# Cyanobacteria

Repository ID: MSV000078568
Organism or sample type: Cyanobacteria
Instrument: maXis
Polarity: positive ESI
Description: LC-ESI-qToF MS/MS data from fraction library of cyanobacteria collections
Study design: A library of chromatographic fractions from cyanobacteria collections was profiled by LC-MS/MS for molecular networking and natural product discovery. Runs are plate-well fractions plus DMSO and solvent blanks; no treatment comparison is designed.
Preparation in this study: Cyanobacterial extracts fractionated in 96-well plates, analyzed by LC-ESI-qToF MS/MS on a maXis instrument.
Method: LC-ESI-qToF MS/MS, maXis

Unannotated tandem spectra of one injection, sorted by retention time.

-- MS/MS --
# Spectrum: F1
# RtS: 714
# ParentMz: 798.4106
peak_mz, norm. int. (%)
122.097, 5
130.163, 4
136.113, 100
137.112, 12
138.103, 7
158.969, 4
226.951, 11
362.929, 7
463.282, 5
524.824, 3
527.890, 3
728.472, 4
729.457, 4
796.505, 4

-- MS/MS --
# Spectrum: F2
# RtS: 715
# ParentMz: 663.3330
peak_mz, norm. int. (%)
226.948, 14
362.929, 15
363.171, 8
383.144, 18
439.202, 73
440.206, 10
495.265, 100
496.269, 41
497.267, 14
551.327, 7
552.329, 11
607.386, 28
608.391, 28
609.398, 7

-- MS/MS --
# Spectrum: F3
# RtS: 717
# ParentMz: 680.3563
peak_mz, norm. int. (%)
226.953, 6
383.141, 7
439.201, 20
440.208, 12
495.264, 92
496.269, 27
551.325, 28
552.326, 16
607.389, 15
608.383, 9
663.450, 100
664.455, 42
665.462, 10
678.478, 6

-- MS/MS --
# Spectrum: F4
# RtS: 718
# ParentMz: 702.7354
peak_mz, norm. int. (%)
158.966, 20
226.954, 64
294.943, 9
362.925, 29
383.139, 11
430.914, 100
431.918, 12
439.200, 9
495.264, 58
498.898, 13
551.322, 16
566.886, 22
607.395, 9
663.454, 74

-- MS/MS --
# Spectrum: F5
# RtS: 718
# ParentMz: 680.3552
peak_mz, norm. int. (%)
226.952, 6
243.120, 6
439.202, 12
440.203, 11
495.265, 69
496.270, 22
551.328, 40
552.328, 10
607.389, 14
608.394, 6
613.337, 6
663.453, 100
664.456, 42
665.459, 13

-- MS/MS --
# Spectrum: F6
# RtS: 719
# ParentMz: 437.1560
peak_mz, norm. int. (%)
158.966, 48
177.111, 39
217.107, 37
310.355, 36
327.185, 35
355.731, 36
372.163, 44
374.258, 44
388.890, 46
422.429, 45
434.285, 64
435.191, 51
435.233, 76
435.285, 100

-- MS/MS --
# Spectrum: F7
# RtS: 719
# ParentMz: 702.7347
peak_mz, norm. int. (%)
158.962, 40
226.951, 100
294.941, 8
362.924, 24
430.912, 35
439.196, 9
495.265, 32
498.905, 20
551.323, 19
566.884, 20
634.883, 9
663.453, 28
699.465, 10
699.725, 9

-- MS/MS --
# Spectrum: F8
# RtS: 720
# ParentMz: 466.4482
peak_mz, norm. int. (%)
208.089, 20
226.950, 74
242.252, 36
242.277, 25
265.964, 32
269.075, 21
419.228, 21
419.334, 21
463.276, 100
463.778, 38
464.242, 19
464.336, 21
464.515, 38
464.778, 56

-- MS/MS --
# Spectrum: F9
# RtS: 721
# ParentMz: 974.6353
peak_mz, norm. int. (%)
130.006, 13
158.963, 22
226.952, 100
227.960, 13
265.962, 17
315.101, 35
362.925, 37
401.940, 17
430.914, 36
482.527, 36
498.894, 13
634.878, 13
702.859, 24
770.835, 18

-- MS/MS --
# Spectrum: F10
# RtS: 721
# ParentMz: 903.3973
peak_mz, norm. int. (%)
226.950, 100
244.170, 13
245.100, 10
430.915, 15
482.529, 23
483.534, 11
493.252, 10
516.242, 11
519.244, 13
520.237, 29
521.249, 10
634.872, 26
702.861, 17
770.849, 19

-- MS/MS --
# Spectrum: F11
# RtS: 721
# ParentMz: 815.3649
peak_mz, norm. int. (%)
91.895, 9
150.127, 100
151.130, 17
184.113, 11
226.952, 27
243.949, 9
297.972, 8
304.983, 9
405.052, 8
473.906, 8
485.329, 8
583.386, 9
717.542, 8
789.195, 11

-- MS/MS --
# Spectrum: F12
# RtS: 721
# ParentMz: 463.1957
peak_mz, norm. int. (%)
98.035, 46
158.963, 57
221.016, 39
226.948, 100
242.287, 36
243.934, 40
329.916, 46
338.177, 50
393.209, 56
394.215, 50
399.217, 37
417.100, 38
459.136, 37
461.290, 64

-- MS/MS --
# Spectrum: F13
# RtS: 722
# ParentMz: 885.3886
peak_mz, norm. int. (%)
158.960, 67
165.014, 36
226.956, 50
363.931, 36
371.173, 38
409.877, 42
430.908, 60
441.300, 41
540.903, 36
575.273, 74
609.272, 53
752.940, 40
816.521, 100
882.593, 49

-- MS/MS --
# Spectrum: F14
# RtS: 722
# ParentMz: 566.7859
peak_mz, norm. int. (%)
158.964, 56
165.010, 13
226.951, 93
227.962, 14
255.301, 14
294.936, 45
310.006, 13
334.171, 13
362.925, 100
394.208, 14
430.916, 74
510.560, 17
522.557, 25
563.396, 26

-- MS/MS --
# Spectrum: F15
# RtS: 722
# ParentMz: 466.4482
peak_mz, norm. int. (%)
151.036, 34
158.963, 43
163.075, 43
176.976, 32
221.902, 32
226.953, 45
243.956, 31
246.984, 32
265.961, 52
461.054, 32
463.290, 98
463.776, 100
464.299, 57
464.514, 44

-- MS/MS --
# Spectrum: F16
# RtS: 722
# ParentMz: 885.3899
peak_mz, norm. int. (%)
226.950, 64
229.137, 49
265.962, 51
362.927, 88
430.914, 100
436.269, 49
482.540, 80
531.231, 67
548.238, 50
583.866, 49
609.344, 52
639.594, 51
702.853, 66
815.519, 90

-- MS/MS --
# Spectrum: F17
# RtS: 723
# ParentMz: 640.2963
peak_mz, norm. int. (%)
218.082, 61
226.950, 57
232.982, 66
265.965, 70
284.262, 56
287.151, 58
436.968, 60
534.338, 56
569.315, 100
570.328, 74
581.279, 56
638.462, 71
638.563, 58
638.633, 62

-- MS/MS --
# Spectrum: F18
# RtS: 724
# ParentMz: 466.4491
peak_mz, norm. int. (%)
91.054, 35
114.133, 30
198.957, 36
226.953, 50
265.961, 40
266.970, 37
275.188, 32
285.041, 31
310.314, 33
463.282, 86
463.343, 50
463.780, 100
464.306, 41
464.419, 33

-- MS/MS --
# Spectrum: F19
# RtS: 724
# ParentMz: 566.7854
peak_mz, norm. int. (%)
49.994, 17
90.976, 32
158.966, 60
159.970, 27
226.955, 81
266.964, 17
283.313, 20
294.936, 36
362.926, 100
430.912, 87
511.569, 39
522.566, 19
563.193, 18
565.274, 19

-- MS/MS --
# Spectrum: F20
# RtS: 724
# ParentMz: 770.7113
peak_mz, norm. int. (%)
108.079, 13
158.965, 40
159.970, 9
226.951, 100
251.098, 10
294.935, 12
348.893, 8
362.924, 13
430.912, 20
469.926, 9
498.900, 34
566.889, 29
634.882, 20
768.649, 11

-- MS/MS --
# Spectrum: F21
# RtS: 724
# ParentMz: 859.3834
peak_mz, norm. int. (%)
226.950, 100
298.986, 29
389.853, 26
430.914, 38
438.519, 30
441.293, 46
522.597, 37
523.602, 40
582.873, 31
583.853, 28
583.883, 32
654.461, 27
735.972, 26
857.207, 47

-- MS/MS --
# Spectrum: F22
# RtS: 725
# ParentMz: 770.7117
peak_mz, norm. int. (%)
108.080, 26
158.963, 23
226.951, 100
227.957, 15
228.968, 13
362.928, 39
399.201, 12
430.915, 64
498.903, 33
522.605, 13
566.891, 71
567.902, 12
568.927, 10
634.869, 32

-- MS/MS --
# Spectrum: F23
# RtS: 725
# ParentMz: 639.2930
peak_mz, norm. int. (%)
122.092, 53
150.124, 45
226.949, 42
230.120, 40
282.315, 42
283.266, 40
311.292, 41
362.927, 55
363.930, 44
473.369, 39
492.551, 37
569.314, 100
570.307, 60
574.356, 38

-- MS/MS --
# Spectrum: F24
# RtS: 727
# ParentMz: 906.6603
peak_mz, norm. int. (%)
226.950, 100
265.958, 13
294.934, 28
362.927, 45
430.913, 34
494.559, 24
498.903, 18
634.869, 26
661.308, 14
770.840, 40
771.851, 21
838.831, 12
903.559, 42
904.572, 49

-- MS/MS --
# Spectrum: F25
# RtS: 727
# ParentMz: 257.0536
peak_mz, norm. int. (%)
189.086, 100
205.975, 94
239.146, 72
255.115, 94

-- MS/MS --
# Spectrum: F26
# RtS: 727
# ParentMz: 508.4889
peak_mz, norm. int. (%)
152.074, 45
158.976, 45
222.094, 43
241.271, 46
284.291, 45
304.970, 60
314.689, 51
425.194, 48
437.233, 100
438.238, 60
439.244, 50
441.295, 54
505.511, 49
506.564, 87

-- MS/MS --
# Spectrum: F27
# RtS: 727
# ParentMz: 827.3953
peak_mz, norm. int. (%)
122.106, 49
158.964, 44
218.917, 43
226.098, 49
226.951, 100
226.994, 45
266.967, 44
286.308, 45
470.921, 47
478.352, 47
522.603, 63
556.860, 58
824.850, 63
825.561, 73

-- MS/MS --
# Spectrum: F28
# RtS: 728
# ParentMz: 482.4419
peak_mz, norm. int. (%)
226.253, 13
241.259, 13
250.993, 26
254.283, 100
255.287, 19
256.263, 13
258.275, 34
352.380, 13
389.711, 13
441.293, 16
442.302, 16
464.517, 57
465.520, 16
480.515, 54

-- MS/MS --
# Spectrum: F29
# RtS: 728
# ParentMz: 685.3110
peak_mz, norm. int. (%)
122.096, 8
158.967, 7
159.966, 8
226.951, 11
303.868, 7
325.065, 8
388.172, 8
389.849, 7
522.602, 13
529.013, 11
537.910, 7
597.011, 7
667.528, 8
683.432, 100

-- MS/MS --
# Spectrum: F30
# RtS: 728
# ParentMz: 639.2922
peak_mz, norm. int. (%)
91.064, 57
159.971, 50
199.088, 54
226.949, 67
272.264, 48
284.818, 64
301.217, 44
338.971, 48
364.957, 44
401.934, 62
569.305, 81
636.596, 51
637.373, 59
637.410, 100

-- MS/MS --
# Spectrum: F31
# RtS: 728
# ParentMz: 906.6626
peak_mz, norm. int. (%)
158.967, 15
226.951, 100
227.956, 12
294.938, 12
362.921, 23
430.912, 20
498.903, 12
566.888, 21
634.875, 13
702.861, 14
770.849, 15
838.838, 20
903.557, 25
904.570, 15

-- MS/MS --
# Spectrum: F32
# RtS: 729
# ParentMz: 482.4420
peak_mz, norm. int. (%)
166.794, 12
247.144, 10
254.285, 100
255.286, 18
256.272, 13
258.279, 19
282.312, 14
283.317, 11
317.093, 12
394.438, 10
441.291, 20
464.521, 31
465.528, 21
480.512, 45

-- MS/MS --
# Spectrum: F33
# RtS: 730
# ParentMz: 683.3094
peak_mz, norm. int. (%)
155.069, 63
226.952, 92
301.173, 66
327.162, 64
409.190, 70
501.431, 66
512.598, 79
529.281, 82
562.879, 72
613.297, 63
613.345, 82
614.334, 100
663.468, 98
681.427, 66

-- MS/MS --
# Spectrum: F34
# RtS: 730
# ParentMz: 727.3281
peak_mz, norm. int. (%)
129.984, 23
158.967, 27
252.883, 13
320.857, 14
494.560, 14
519.773, 16
560.233, 16
568.360, 14
646.125, 14
685.436, 100
686.443, 77
723.925, 14
725.448, 29
725.671, 14

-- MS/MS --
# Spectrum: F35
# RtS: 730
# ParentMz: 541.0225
peak_mz, norm. int. (%)
200.956, 43
236.134, 48
265.960, 89
282.052, 52
300.064, 41
352.382, 44
458.949, 91
473.206, 48
507.339, 49
537.614, 100
538.360, 43
538.595, 68
539.326, 62
539.365, 58

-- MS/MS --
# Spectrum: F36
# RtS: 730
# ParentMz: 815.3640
peak_mz, norm. int. (%)
115.126, 45
150.126, 45
226.953, 100
311.961, 45
362.925, 76
494.591, 51
503.036, 54
522.606, 56
608.437, 45
651.895, 47
702.886, 54
758.858, 45
813.474, 51
813.665, 68

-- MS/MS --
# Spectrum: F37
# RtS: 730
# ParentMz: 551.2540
peak_mz, norm. int. (%)
126.066, 42
127.056, 48
213.010, 42
226.948, 57
244.131, 42
254.280, 100
256.259, 43
265.959, 74
273.051, 42
282.326, 59
284.299, 42
481.260, 100
519.846, 43
548.571, 71

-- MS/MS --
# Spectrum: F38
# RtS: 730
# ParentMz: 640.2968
peak_mz, norm. int. (%)
122.097, 100
156.077, 54
158.964, 49
186.050, 68
189.072, 56
226.953, 98
243.941, 52
248.953, 52
311.299, 63
504.944, 52
554.298, 48
569.318, 48
606.842, 49
637.446, 92

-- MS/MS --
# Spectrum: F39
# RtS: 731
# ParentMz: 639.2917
peak_mz, norm. int. (%)
129.989, 53
178.120, 36
226.953, 49
228.961, 55
282.324, 53
283.263, 77
286.318, 34
311.298, 32
362.925, 100
386.112, 34
569.318, 54
626.419, 37
637.393, 60
637.504, 34

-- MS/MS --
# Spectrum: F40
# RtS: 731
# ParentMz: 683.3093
peak_mz, norm. int. (%)
158.965, 40
225.107, 38
226.949, 56
297.273, 52
302.994, 40
311.303, 41
322.961, 39
413.016, 49
538.914, 38
545.801, 45
611.752, 37
613.354, 100
663.459, 58
681.388, 44

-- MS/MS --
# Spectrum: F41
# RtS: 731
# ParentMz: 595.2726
peak_mz, norm. int. (%)
122.094, 38
226.952, 89
232.119, 36
243.118, 46
252.876, 38
254.289, 37
282.325, 38
287.146, 38
296.330, 40
362.925, 60
415.163, 36
525.295, 100
560.842, 39
561.352, 39

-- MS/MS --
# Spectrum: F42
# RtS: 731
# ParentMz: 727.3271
peak_mz, norm. int. (%)
123.102, 14
158.967, 15
226.949, 19
228.970, 18
283.221, 14
452.016, 15
489.789, 13
596.870, 14
645.075, 19
685.442, 100
686.442, 56
687.455, 14
724.477, 18
725.441, 17

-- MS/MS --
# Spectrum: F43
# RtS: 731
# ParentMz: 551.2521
peak_mz, norm. int. (%)
200.953, 33
215.090, 50
226.957, 36
243.942, 36
266.972, 60
301.143, 38
403.934, 34
423.480, 36
477.290, 38
481.264, 100
534.556, 33
540.842, 32
549.221, 32
549.397, 47

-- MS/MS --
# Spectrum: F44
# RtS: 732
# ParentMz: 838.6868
peak_mz, norm. int. (%)
158.965, 13
174.084, 8
226.951, 100
228.954, 8
294.937, 13
362.925, 14
430.914, 19
460.926, 8
498.911, 13
566.892, 21
567.894, 8
634.880, 15
702.865, 20
770.855, 15

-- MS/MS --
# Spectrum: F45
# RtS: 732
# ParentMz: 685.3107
peak_mz, norm. int. (%)
163.144, 6
226.951, 15
283.273, 7
306.170, 6
368.885, 7
377.118, 6
430.907, 6
494.573, 6
523.593, 7
547.940, 6
597.344, 6
600.885, 7
678.938, 7
683.436, 100

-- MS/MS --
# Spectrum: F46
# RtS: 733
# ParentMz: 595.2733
peak_mz, norm. int. (%)
217.102, 38
226.256, 41
226.956, 67
315.203, 38
365.236, 37
430.910, 36
469.242, 38
498.315, 40
509.273, 37
525.284, 100
526.287, 54
538.604, 51
593.252, 36
593.340, 43

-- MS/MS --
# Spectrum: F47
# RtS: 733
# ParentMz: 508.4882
peak_mz, norm. int. (%)
211.095, 43
226.950, 57
332.721, 46
369.168, 40
409.475, 52
437.232, 67
441.291, 100
466.545, 40
471.104, 60
499.351, 41
505.339, 43
505.512, 43
506.427, 74
506.533, 61

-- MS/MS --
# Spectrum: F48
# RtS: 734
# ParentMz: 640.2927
peak_mz, norm. int. (%)
100.021, 46
122.096, 48
199.093, 42
226.958, 40
244.930, 46
265.976, 40
284.271, 46
347.181, 52
421.097, 46
438.854, 44
469.941, 44
481.273, 42
569.309, 100
638.686, 45

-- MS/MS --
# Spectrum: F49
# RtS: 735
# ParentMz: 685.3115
peak_mz, norm. int. (%)
107.967, 6
116.118, 5
119.055, 5
135.002, 5
136.112, 5
209.008, 5
226.948, 12
252.275, 6
464.842, 5
476.443, 6
495.270, 5
551.769, 6
654.832, 5
683.434, 100

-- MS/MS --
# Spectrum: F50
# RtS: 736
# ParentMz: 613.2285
peak_mz, norm. int. (%)
223.092, 80
226.954, 77
260.082, 66
266.996, 72
282.991, 85
283.329, 74
302.112, 83
322.362, 74
339.041, 71
368.960, 82
405.833, 74
480.832, 78
573.388, 71
609.706, 100

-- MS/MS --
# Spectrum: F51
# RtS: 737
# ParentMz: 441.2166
peak_mz, norm. int. (%)
265.968, 41
275.119, 55
276.115, 33
286.312, 48
287.316, 33
307.020, 31
355.173, 30
382.952, 32
399.249, 48
438.234, 93
438.529, 34
439.238, 100
439.335, 72
439.495, 59

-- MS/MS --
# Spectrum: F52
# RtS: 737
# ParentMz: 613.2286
peak_mz, norm. int. (%)
162.940, 45
226.949, 100
283.266, 44
305.185, 44
327.221, 44
445.256, 46
474.935, 54
577.379, 50
589.585, 46
609.673, 98
610.387, 59
610.672, 67
611.333, 67
611.417, 45

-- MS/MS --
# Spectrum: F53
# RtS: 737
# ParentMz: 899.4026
peak_mz, norm. int. (%)
226.951, 45
482.528, 41
517.265, 23
538.251, 26
561.251, 47
562.254, 39
563.269, 22
565.237, 25
621.273, 31
622.273, 61
623.286, 100
624.292, 33
625.260, 26
661.297, 36

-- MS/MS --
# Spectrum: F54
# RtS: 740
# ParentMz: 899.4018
peak_mz, norm. int. (%)
467.524, 50
482.526, 67
503.238, 44
538.254, 68
561.251, 47
565.244, 51
566.244, 47
621.263, 54
622.274, 95
623.282, 87
624.280, 54
625.266, 100
626.273, 43
661.306, 65

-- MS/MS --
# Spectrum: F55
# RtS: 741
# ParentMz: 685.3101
peak_mz, norm. int. (%)
136.112, 10
158.962, 12
226.950, 12
269.182, 5
285.278, 6
305.156, 5
348.991, 5
362.915, 6
469.927, 5
523.593, 5
550.968, 5
597.310, 5
681.362, 6
683.431, 100

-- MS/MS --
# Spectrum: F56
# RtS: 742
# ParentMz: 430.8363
peak_mz, norm. int. (%)
158.963, 11
166.098, 3
226.952, 100
227.954, 6
228.954, 3
294.939, 3
362.924, 3
396.225, 3
415.253, 3
428.742, 3
429.176, 4
429.234, 3
429.288, 5
429.316, 12

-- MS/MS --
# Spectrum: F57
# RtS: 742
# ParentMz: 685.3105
peak_mz, norm. int. (%)
197.980, 6
226.953, 8
227.955, 6
265.962, 8
273.102, 5
362.927, 5
379.928, 6
447.915, 6
523.586, 7
524.825, 5
595.491, 6
634.859, 8
656.821, 6
683.433, 100

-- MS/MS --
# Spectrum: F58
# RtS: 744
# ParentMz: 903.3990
peak_mz, norm. int. (%)
226.952, 45
430.915, 33
503.243, 50
521.259, 28
537.247, 32
538.256, 78
565.244, 62
566.249, 37
566.891, 37
607.254, 50
625.267, 100
626.267, 38
634.878, 38
901.580, 31

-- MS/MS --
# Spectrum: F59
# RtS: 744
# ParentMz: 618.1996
peak_mz, norm. int. (%)
226.954, 9
315.057, 100
316.061, 16
317.057, 22
333.068, 77
334.072, 21
335.067, 45
521.225, 61
522.226, 33
523.225, 31
577.286, 75
578.290, 28
579.286, 41
580.290, 11

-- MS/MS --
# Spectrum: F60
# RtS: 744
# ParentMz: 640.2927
peak_mz, norm. int. (%)
122.095, 40
226.952, 57
265.966, 61
294.940, 41
304.126, 50
401.935, 56
405.138, 45
437.914, 43
520.577, 65
556.203, 50
569.316, 91
570.334, 51
637.389, 54
638.693, 100

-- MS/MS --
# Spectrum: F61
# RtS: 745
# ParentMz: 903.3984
peak_mz, norm. int. (%)
226.952, 61
430.913, 35
503.240, 57
537.249, 51
538.256, 86
539.259, 76
565.244, 81
566.250, 45
581.275, 33
607.256, 42
625.264, 100
626.269, 59
627.267, 26
885.549, 31

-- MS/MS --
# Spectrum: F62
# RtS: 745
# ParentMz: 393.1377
peak_mz, norm. int. (%)
158.962, 100
223.105, 38
224.015, 36
226.252, 41
226.953, 62
267.059, 44
325.048, 43
327.896, 36
355.005, 48
356.435, 57
389.685, 36
390.197, 61
391.202, 96
391.282, 65

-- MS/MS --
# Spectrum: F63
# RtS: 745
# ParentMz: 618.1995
peak_mz, norm. int. (%)
226.949, 12
301.032, 11
315.057, 100
317.057, 38
333.068, 61
334.074, 13
335.063, 44
521.227, 40
522.229, 18
523.226, 35
577.285, 65
578.288, 35
579.290, 25
580.293, 27

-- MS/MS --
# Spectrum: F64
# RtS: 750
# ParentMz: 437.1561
peak_mz, norm. int. (%)
165.015, 60
188.990, 92
232.982, 61
265.970, 60
281.140, 54
301.200, 57
311.159, 63
337.132, 60
344.158, 71
393.260, 85
396.202, 60
434.295, 100
435.181, 65
435.235, 58

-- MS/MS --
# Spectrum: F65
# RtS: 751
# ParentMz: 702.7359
peak_mz, norm. int. (%)
158.935, 28
226.911, 90
227.911, 11
294.884, 6
362.859, 47
430.836, 100
431.837, 12
432.842, 6
498.812, 30
566.788, 22
567.799, 5
568.799, 5
634.761, 7
635.787, 7

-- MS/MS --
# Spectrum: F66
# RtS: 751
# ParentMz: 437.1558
peak_mz, norm. int. (%)
111.021, 6
184.855, 10
243.899, 6
265.918, 6
368.076, 7
371.111, 8
389.782, 6
419.153, 6
430.193, 7
434.138, 8
434.209, 5
435.136, 6
435.207, 9
437.156, 100
